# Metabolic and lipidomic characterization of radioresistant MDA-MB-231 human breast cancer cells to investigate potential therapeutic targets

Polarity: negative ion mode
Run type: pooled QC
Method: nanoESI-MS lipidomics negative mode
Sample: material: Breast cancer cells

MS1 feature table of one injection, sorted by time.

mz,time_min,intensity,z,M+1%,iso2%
613.3,0.76,8.7e2,-,-,-
511.3,0.76,8.7e2,-,-,-
784.9,0.76,7.6e2,-,-,-
590.9,0.76,7.2e2,-,-,-
830.6,0.76,6.3e2,-,-,-
605.5,0.76,6.3e2,-,-,-
589.1,0.76,6.2e2,-,-,-
512.0,0.76,6.2e2,-,-,-
508.4,0.76,6.0e2,-,-,-
810.0,0.76,5.3e2,-,-,-
1067.0,0.76,5.2e2,-,-,-
549.2,0.76,5.1e2,-,-,-
621.1,0.76,4.7e2,-,-,-
666.2,0.76,4.4e2,1,59,-
620.2,0.76,4.3e2,-,-,-
657.1,0.76,4.3e2,-,-,-
833.2,0.76,4.2e2,-,-,-
650.3,0.76,3.3e2,-,-,-
482.8,0.76,3.2e2,-,-,-
840.2,0.76,3.2e2,-,-,-
804.8,0.76,3.0e2,-,-,-
572.7,0.76,2.8e2,-,-,-
1060.3,0.76,2.6e2,-,-,-
1095.2,0.76,2.5e2,-,-,-
792.5,0.76,4.5e2,-,-,-
672.0,0.76,3.7e2,-,-,-
1062.3,0.76,2.9e2,-,-,-
807.6,0.77,2.5e3,1,65,-
807.9,0.77,2.4e3,1,52,-
808.1,0.77,2.4e3,1,54,-
535.3,0.77,2.2e3,-,-,-
594.2,0.77,2.0e3,-,-,-
585.8,0.77,2.0e3,-,-,-
587.3,0.77,1.9e3,1,50,-
885.5,0.77,1.9e3,1,38,-
785.0,0.77,1.9e3,-,-,-
807.2,0.77,1.9e3,-,-,-
559.1,0.77,1.7e3,-,-,-
789.5,0.77,1.7e3,1,57,-
760.9,0.77,1.7e3,1,36,-
